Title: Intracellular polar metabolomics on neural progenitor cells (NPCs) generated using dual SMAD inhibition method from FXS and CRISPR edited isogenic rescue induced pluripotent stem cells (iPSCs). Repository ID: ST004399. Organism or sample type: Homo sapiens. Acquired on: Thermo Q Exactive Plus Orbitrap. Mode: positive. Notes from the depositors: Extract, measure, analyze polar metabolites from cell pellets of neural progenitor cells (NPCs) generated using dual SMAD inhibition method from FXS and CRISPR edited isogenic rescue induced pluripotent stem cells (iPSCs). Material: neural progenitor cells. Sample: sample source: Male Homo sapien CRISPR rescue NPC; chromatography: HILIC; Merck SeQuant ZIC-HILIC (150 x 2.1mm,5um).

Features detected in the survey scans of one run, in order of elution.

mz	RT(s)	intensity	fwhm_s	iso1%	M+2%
87.056	648	4.1e4	7	-	-
309.075	650	4.3e5	13	13	-
245.076	650	2.2e5	13	-	-
291.064	650	1.2e5	13	-	-
271.053	650	8.4e4	11	-	-
184.108	650	5.3e4	45	-	-
208.133	650	4.9e4	33	-	-
112.039	650	4.7e4	22	-	-
98.984	650	4.1e4	16	-	-
137.071	651	1.5e5	46	-	-
328.069	651	8.9e4	7	-	-
669.078	651	8.0e4	14	-	-
231.061	651	7.8e4	10	-	-
198.123	651	6.8e4	124	-	-
122.060	651	6.6e4	9	-	-
182.092	651	6.6e4	91	-	-
134.045	651	6.5e4	10	-	-
550.127	651	6.3e4	11	-	-
215.094	651	5.6e4	40	-	-
143.118	651	5.3e4	84	-	-
429.278	651	4.9e4	9	-	-
222.116	654	1.7e5	148	-	-
280.048	654	1.4e5	10	-	-
295.059	654	6.9e4	13	-	-
388.341	654	5.4e4	47	-	-
775.211	654	4.9e4	7	-	-
212.105	655	8.0e4	17	-	-
439.155	655	7.0e4	7	-	-
530.033	655	6.9e4	16	-	-
544.942	655	6.1e4	10	-	-
136.057	655	5.9e4	11	-	-
127.050	655	5.1e4	6	-	-
547.971	657	3.3e5	13	19	-
506.943	657	3.2e5	19	-	-
375.223	657	1.2e5	13	-	-
523.971	657	1.1e5	10	-	-
144.102	657	1.0e5	26	-	-
506.959	657	7.8e4	45	-	-
212.084	657	6.9e4	53	-	-
604.921	657	6.4e4	17	-	-
524.955	657	5.8e4	14	-	-
100.051	657	5.0e4	16	-	-
150.112	657	4.2e4	20	-	-
563.949	657	4.2e4	9	-	-
172.133	657	3.9e4	13	-	-
164.128	658	3.4e5	24	-	-
162.112	658	3.0e5	62	-	-
188.115	658	1.6e5	14	-	-
566.175	658	8.6e4	14	-	-
97.029	658	7.8e4	27	-	-
138.066	658	7.5e4	182	-	-
173.128	658	5.6e4	46	-	-
292.982	658	5.0e4	7	-	-
245.059	658	4.6e4	24	-	-
175.108	658	4.1e4	16	-	-
321.075	660	1.9e5	13	-	-
425.139	660	7.4e4	9	-	-
103.087	660	5.5e4	52	-	-
297.056	661	1.4e5	16	-	-
507.947	661	9.1e4	17	-	-
486.980	661	8.4e4	16	-	-
274.040	661	8.0e4	11	-	-
309.129	661	6.6e4	13	-	-
139.018	663	6.1e5	200	-	-
256.030	663	1.8e5	16	-	-
264.071	663	1.1e5	13	-	-
215.102	663	6.3e4	55	-	-
87.056	663	5.5e4	81	-	-
161.128	664	1.1e5	30	-	-
298.187	664	7.6e4	16	-	-
471.127	664	4.6e4	7	-	-
184.097	664	4.2e4	39	-	-
306.082	665	7.3e4	7	-	-
120.091	665	6.8e4	138	-	-
411.124	667	1.6e5	10	-	-
400.969	667	6.5e4	16	-	-
259.190	667	6.2e4	59	-	-
182.023	667	5.0e4	39	-	-
112.039	667	3.7e4	14	-	-
322.992	668	2.4e5	16	-	-
706.511	668	6.0e4	14	-	-
341.003	668	5.9e4	11	-	-
313.175	668	5.1e4	98	-	-
148.116	668	4.9e4	17	-	-
621.066	668	4.1e4	10	-	-
606.083	670	1.5e5	12	-	-
198.079	670	8.7e4	85	-	-
495.138	670	7.2e4	11	-	-
194.093	670	6.7e4	137	-	-
150.112	670	6.0e4	23	-	-
206.129	670	3.9e4	16	-	-
195.113	671	6.3e5	98	-	-
126.103	671	3.5e5	364	-	-
151.086	671	3.3e5	131	13	-
194.129	671	3.1e5	55	-	-
179.118	671	2.0e5	99	-	-
152.057	671	2.0e5	32	-	-
162.102	671	1.7e5	96	-	-
121.076	671	1.6e5	29	-	-
135.092	671	1.0e5	27	-	-
174.102	671	9.9e4	50	-	-
147.092	671	8.1e4	85	-	-
141.121	671	8.0e4	123	-	-
136.067	671	7.9e4	30	-	-
175.086	671	7.7e4	102	-	-
120.081	671	7.0e4	182	-	-
556.137	671	6.9e4	14	-	-
149.107	671	6.6e4	26	-	-
236.139	671	5.2e4	42	-	-
122.086	671	4.4e4	22	-	-
178.086	671	4.2e4	12	-	-
150.102	671	4.2e4	14	-	-
163.123	671	4.2e4	9	-	-
148.087	671	4.1e4	23	-	-
349.123	673	2.1e5	10	-	-
191.081	673	7.3e4	150	-	-
137.107	673	5.5e4	97	-	-
156.138	673	5.2e4	82	-	-
156.102	673	4.4e4	17	-	-
222.123	673	3.9e4	13	-	-
181.133	673	3.9e4	12	-	-
212.106	674	6.5e4	13	-	-
483.991	676	7.5e5	17	9	-
505.959	676	1.1e5	19	-	-
307.059	676	9.1e4	12	-	-
247.106	676	5.5e4	84	-	-
196.144	676	5.0e4	50	-	-
128.143	676	4.6e4	13	-	-
353.046	677	5.7e5	10	-	-
118.090	677	1.0e5	86	-	-
204.123	677	8.3e4	29	-	-
96.064	677	4.7e4	29	-	-
179.154	678	1.2e5	65	-	-
118.082	678	1.1e5	55	-	-
233.655	678	7.5e4	22	-	-
383.217	678	5.2e4	68	-	-
117.066	678	3.6e4	13	-	-
250.093	680	4.0e5	89	17	-
351.150	680	3.0e5	10	-	-
212.139	680	2.8e5	99	-	-
213.123	680	2.7e5	133	-	-
197.128	680	1.7e5	89	-	-
230.150	680	1.5e5	89	-	-
212.104	680	9.3e4	23	-	-
190.097	680	5.6e4	52	-	-
173.128	680	5.6e4	7	-	-
72.045	680	5.6e4	128	-	-
154.097	680	5.0e4	10	-	-
705.795	680	5.0e4	10	-	-
164.070	680	4.2e4	23	-	-
122.097	680	4.1e4	17	-	-
263.087	681	2.5e5	13	-	-
328.075	681	1.1e5	12	-	-
278.247	681	4.6e4	25	-	-
157.028	681	3.9e4	16	-	-
150.091	681	3.9e4	26	-	-
206.081	681	3.6e4	12	-	-
83.086	681	3.4e4	13	-	-
237.163	683	5.2e4	42	-	-
122.086	683	4.7e4	26	-	-
208.108	683	3.6e4	10	-	-
123.059	684	9.4e4	19	-	-
127.050	684	5.0e4	19	-	-
300.891	684	4.6e4	26	-	-
154.050	684	4.1e4	16	-	-
122.060	684	3.6e4	13	-	-
144.138	686	3.2e5	26	-	-
73.085	686	5.2e4	63	-	-
117.139	686	3.9e4	12	-	-
132.089	686	3.9e4	17	-	-
187.144	687	5.8e4	43	-	-
114.078	688	6.6e4	134	-	-
126.066	688	5.4e4	69	-	-
993.702	688	4.5e4	14	-	-
136.067	690	5.8e4	10	-	-
134.118	690	4.9e4	81	-	-
222.123	690	4.6e4	12	-	-
349.123	691	1.3e5	13	-	-
280.186	691	4.7e4	9	-	-
152.082	691	3.8e4	12	-	-
485.100	693	7.4e4	9	-	-
706.510	693	6.1e4	17	-	-
446.084	693	5.2e4	7	-	-
156.102	693	4.1e4	10	-	-
147.068	693	3.3e4	19	-	-
196.116	694	6.2e4	82	-	-
621.693	694	4.9e4	14	-	-
316.894	694	4.6e4	25	-	-
122.077	694	4.4e4	43	-	-
115.095	694	3.8e4	26	-	-
185.128	696	4.1e5	22	16	-
196.144	696	4.9e4	20	-	-
221.186	696	4.7e4	10	-	-
627.948	696	4.3e4	20	-	-
466.112	697	3.6e5	12	20	-
306.075	697	9.9e4	13	-	-
118.091	697	9.0e4	65	-	-
123.060	697	4.6e4	10	-	-
245.059	699	4.8e4	19	-	-
429.278	699	4.6e4	42	-	-
